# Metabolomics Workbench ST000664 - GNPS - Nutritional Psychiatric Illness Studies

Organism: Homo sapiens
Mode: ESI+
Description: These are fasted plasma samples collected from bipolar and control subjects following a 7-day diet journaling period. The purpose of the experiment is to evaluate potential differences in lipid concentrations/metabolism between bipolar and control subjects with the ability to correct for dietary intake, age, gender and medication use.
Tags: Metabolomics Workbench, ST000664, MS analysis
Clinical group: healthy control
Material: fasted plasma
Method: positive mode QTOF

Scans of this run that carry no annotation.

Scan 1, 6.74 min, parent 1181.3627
184.0730 : 19;
734.5688 : 34;
735.5707 : 15;
758.5695 : 28;
759.5673 : 22;
768.5859 : 13;
772.5845 : 41;
784.5803 : 100;
785.5847 : 64;
786.5829 : 16;
806.5612 : 17;
808.5851 : 14;
810.5948 : 35;
1181.3463 : 52

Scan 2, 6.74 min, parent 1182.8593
184.0734 : 17;
734.5654 : 16;
766.5673 : 19;
772.5826 : 45;
773.5853 : 31;
784.5854 : 94;
785.5883 : 66;
796.5761 : 32;
797.5873 : 16;
808.5792 : 41;
809.5703 : 15;
810.5937 : 23;
811.6037 : 24;
1182.8436 : 100

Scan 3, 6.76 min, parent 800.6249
184.0733 : 19;
742.5711 : 100;
772.5831 : 5;
773.5867 : 5

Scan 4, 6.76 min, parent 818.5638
184.0736 : 100;
635.5020 : 7;
677.5481 : 4;
759.4911 : 7;
759.5681 : 4;
760.5782 : 52;
808.5767 : 4;
809.5814 : 3;
810.5969 : 5;
811.6013 : 3

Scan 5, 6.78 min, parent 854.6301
184.0733 : 11;
796.5828 : 100;
854.6343 : 20

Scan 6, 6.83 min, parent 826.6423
184.0737 : 15;
768.5868 : 100;
826.6389 : 22

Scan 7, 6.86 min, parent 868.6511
184.0727 : 11;
810.5972 : 100;
868.6516 : 18

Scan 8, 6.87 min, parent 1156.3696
184.0724 : 10;
757.6155 : 13;
757.6387 : 4;
758.5675 : 37;
760.5804 : 100;
761.5814 : 15;
768.5817 : 9;
769.5869 : 5;
782.5621 : 11;
783.5768 : 7;
784.5881 : 6;
792.5798 : 8;
794.5969 : 5;
1156.3611 : 14

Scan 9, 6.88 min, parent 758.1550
125.0004 : 3;
184.0736 : 100;
185.0761 : 4

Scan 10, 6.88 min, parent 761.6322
86.0981 : 4;
125.0005 : 9;
184.0733 : 100;
184.8503 : 3;
184.9630 : 6;
185.0760 : 39;
496.3400 : 3;
497.3421 : 4;
578.5205 : 3;
759.1461 : 19

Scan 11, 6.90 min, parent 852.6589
184.0731 : 11;
794.6031 : 100;
852.6577 : 13

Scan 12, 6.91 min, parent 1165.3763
184.0731 : 10;
760.5798 : 100;
761.5847 : 19;
762.5811 : 7;
782.5574 : 8;
783.5657 : 8;
784.5826 : 4;
786.5798 : 5;
787.6019 : 6;
794.6049 : 4;
808.5868 : 5;
809.5823 : 5;
810.5978 : 45;
811.6144 : 4

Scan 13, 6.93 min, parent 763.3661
124.9995 : 3;
184.0733 : 100;
185.0762 : 39;
186.0776 : 27;
187.0811 : 3;
748.5819 : 3;
760.5804 : 3;
761.1430 : 5

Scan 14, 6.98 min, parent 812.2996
86.0980 : 2;
125.0004 : 5;
184.0737 : 100;
185.0768 : 33;
186.0783 : 10;
809.9872 : 6

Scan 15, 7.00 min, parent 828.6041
184.0734 : 17;
770.5997 : 15;
810.5966 : 4;
811.5988 : 5;
812.6007 : 2;
828.6079 : 100

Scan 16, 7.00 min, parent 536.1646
147.0632 : 10;
149.0424 : 6;
207.0341 : 4;
221.0821 : 7;
223.0641 : 3;
281.0501 : 82;
299.0617 : 10;
326.9643 : 12;
341.0114 : 8;
359.0216 : 3;
415.0357 : 24;
503.1090 : 29;
519.1373 : 25;
536.1660 : 100

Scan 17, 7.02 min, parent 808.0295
184.0731 : 53;
185.0753 : 6;
625.5145 : 3;
749.5045 : 5;
786.5973 : 76;
787.6008 : 100;
788.6035 : 40

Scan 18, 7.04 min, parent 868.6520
184.0728 : 11;
810.5963 : 100;
868.6490 : 15

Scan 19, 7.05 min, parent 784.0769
125.0005 : 3;
184.0729 : 100;
185.0771 : 5;
760.5671 : 3

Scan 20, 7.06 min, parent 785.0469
124.9996 : 3;
184.0729 : 100;
185.0758 : 7;
760.5833 : 7;
761.5793 : 6;
782.5612 : 9

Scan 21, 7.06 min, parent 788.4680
86.0977 : 2;
124.9997 : 5;
184.0729 : 100;
185.0760 : 51;
186.0777 : 23;
786.0698 : 11

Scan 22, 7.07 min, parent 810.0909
125.0000 : 3;
184.0731 : 100;
750.5050 : 2;
786.5952 : 4;
787.6022 : 3;
807.9974 : 6;
808.5776 : 4

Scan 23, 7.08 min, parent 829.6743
184.0726 : 30;
185.0747 : 1;
465.3439 : 4;
506.3585 : 1;
526.3337 : 1;
687.4316 : 1;
770.6150 : 1;
771.6069 : 13;
787.6159 : 1;
810.5573 : 1;
810.6057 : 1;
811.6689 : 3;
812.6243 : 1;
829.6705 : 100

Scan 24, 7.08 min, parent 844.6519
184.0732 : 12;
786.5948 : 100;
844.6471 : 15

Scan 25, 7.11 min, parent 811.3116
86.0979 : 2;
124.9999 : 5;
184.0734 : 100;
185.0765 : 23;
808.9935 : 7

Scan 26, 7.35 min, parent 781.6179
184.0727 : 2;
598.5502 : 14;
640.5701 : 4;
722.5404 : 27;
781.6119 : 100

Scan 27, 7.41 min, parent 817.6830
184.0726 : 31;
759.5636 : 7;
759.6329 : 100;
817.6711 : 60

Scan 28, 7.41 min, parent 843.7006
184.0731 : 19;
785.5764 : 3;
785.6489 : 100;
843.6950 : 20

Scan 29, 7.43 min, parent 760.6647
124.9996 : 3;
184.0730 : 100;
185.0760 : 21;
742.6251 : 6;
758.1917 : 4

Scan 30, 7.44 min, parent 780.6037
184.0728 : 18;
362.2751 : 4;
387.2891 : 22;
388.2908 : 44;
389.2949 : 27;
392.2910 : 13;
393.2931 : 16;
394.2953 : 8;
637.5326 : 3;
638.5505 : 5;
639.5642 : 100;
721.4682 : 5;
722.5849 : 6;
762.5717 : 4

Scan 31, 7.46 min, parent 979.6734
184.0730 : 12;
785.5748 : 3;
785.6471 : 100;
979.6757 : 21

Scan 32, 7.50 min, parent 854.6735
184.0741 : 11;
796.6188 : 100;
854.6706 : 15

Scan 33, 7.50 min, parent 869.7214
184.0738 : 18;
811.5724 : 3;
811.6646 : 100;
869.7106 : 20

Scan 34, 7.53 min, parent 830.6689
184.0731 : 13;
772.6162 : 100;
830.6589 : 32

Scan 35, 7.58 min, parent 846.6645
184.0736 : 11;
788.6104 : 100;
846.6596 : 19

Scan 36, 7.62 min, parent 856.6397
184.0739 : 17;
796.6340 : 7;
797.6219 : 5;
798.6265 : 86;
856.6390 : 100

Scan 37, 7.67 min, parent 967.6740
184.0737 : 11;
773.6485 : 100;
967.6754 : 19

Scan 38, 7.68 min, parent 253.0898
59.0635 : 41;
88.9371 : 2;
114.9547 : 3;
116.9689 : 58;
134.9796 : 5;
152.9901 : 2;
195.0371 : 100;
253.0918 : 9

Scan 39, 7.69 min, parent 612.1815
268.9896 : 8;
313.2699 : 12;
314.2720 : 17;
337.2704 : 10;
338.2759 : 8;
339.2850 : 13;
340.2939 : 6;
355.0702 : 13;
356.0677 : 9;
357.0700 : 22;
576.5070 : 25;
577.5079 : 60;
595.5193 : 6;
612.1800 : 100

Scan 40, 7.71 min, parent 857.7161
116.9685 : 3;
184.0735 : 16;
195.0365 : 47;
799.6602 : 100

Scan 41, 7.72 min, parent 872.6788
184.0737 : 10;
814.6272 : 100

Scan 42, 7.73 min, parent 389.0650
116.9686 : 27;
134.9787 : 4;
195.0362 : 100;
371.0554 : 18;
389.0647 : 9

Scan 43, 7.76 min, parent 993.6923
184.0729 : 12;
799.6636 : 100;
993.6888 : 22

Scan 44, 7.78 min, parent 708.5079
383.1431 : 2;
439.1980 : 5;
495.2684 : 14;
551.3274 : 24;
567.5438 : 3;
607.3880 : 34;
649.5580 : 2;
663.4103 : 2;
663.4535 : 58;
667.2321 : 2;
667.2482 : 4;
706.2545 : 2;
708.5089 : 100

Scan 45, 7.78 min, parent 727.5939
59.0630 : 19;
630.4691 : 1;
642.4969 : 2;
642.5136 : 8;
684.4816 : 1;
686.4316 : 20;
709.6041 : 3;
727.5945 : 100

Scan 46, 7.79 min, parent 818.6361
184.0734 : 14;
635.5334 : 2;
759.5336 : 9;
760.5817 : 89;
818.6276 : 100

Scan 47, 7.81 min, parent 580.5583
236.2368 : 11;
238.2534 : 3;
250.2522 : 12;
254.2554 : 3;
264.2715 : 19;
268.2538 : 2;
282.2747 : 5;
292.3017 : 5;
532.5368 : 2;
544.5471 : 8;
562.5516 : 100

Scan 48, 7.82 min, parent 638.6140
283.2628 : 3;
311.2944 : 3;
337.2712 : 10;
338.2748 : 15;
339.2831 : 20;
340.2922 : 17;
341.2954 : 12;
601.5273 : 3;
603.5234 : 100;
621.5353 : 14;
638.6064 : 24

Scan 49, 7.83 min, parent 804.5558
184.0741 : 69;
185.0752 : 8;
385.2719 : 64;
420.3221 : 36;
508.2822 : 6;
621.4810 : 6;
663.5715 : 25;
745.4861 : 9;
746.6036 : 100;
762.5583 : 8;
773.6511 : 7;
787.6599 : 33;
795.6408 : 10;
799.6713 : 20

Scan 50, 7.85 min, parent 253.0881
59.0628 : 43;
88.9384 : 3;
114.9535 : 3;
116.9688 : 68;
134.9791 : 6;
152.9900 : 2;
195.0360 : 100;
253.0901 : 8

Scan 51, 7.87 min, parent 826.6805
184.0731 : 100;
185.0753 : 16;
186.0776 : 4;
264.2659 : 8;
628.5992 : 21;
646.6118 : 25;
767.5486 : 12;
768.5823 : 21;
797.1072 : 4;
808.6567 : 66;
813.6702 : 5;
814.6840 : 6;
815.6674 : 4

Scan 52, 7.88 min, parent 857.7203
184.0731 : 16;
799.6606 : 100;
857.7125 : 16

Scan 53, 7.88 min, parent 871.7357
184.0731 : 16;
813.6765 : 100;
871.7295 : 14

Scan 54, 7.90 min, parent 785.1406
184.0729 : 100;
185.0786 : 5;
264.2695 : 37;
586.5744 : 5;
588.5837 : 5;
601.5027 : 5;
604.6020 : 18;
605.6157 : 10;
726.5046 : 8;
760.5795 : 25;
766.6551 : 63;
767.6499 : 25;
780.5839 : 4;
782.5784 : 11

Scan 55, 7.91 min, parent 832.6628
184.0734 : 15;
630.6135 : 2;
649.5082 : 2;
750.5696 : 2;
773.5089 : 3;
774.6357 : 100;
832.6550 : 78

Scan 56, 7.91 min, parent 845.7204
184.0737 : 19;
787.6632 : 100;
845.7172 : 14

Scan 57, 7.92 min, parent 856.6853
184.0730 : 12;
385.2744 : 3;
472.3528 : 2;
798.6348 : 100

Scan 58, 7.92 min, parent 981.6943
184.0736 : 14;
787.6658 : 100;
981.6949 : 21

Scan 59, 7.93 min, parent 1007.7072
184.0731 : 12;
813.6798 : 100;
1007.7072 : 21

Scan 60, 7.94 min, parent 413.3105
148.8890 : 2;
162.9463 : 12;
180.9561 : 2;
222.0161 : 2;
232.9831 : 19;
236.2380 : 2;
240.0315 : 2;
250.9919 : 7;
264.2675 : 7;
293.0039 : 25;
311.0132 : 6;
353.0531 : 3;
404.3052 : 25;
413.3109 : 100
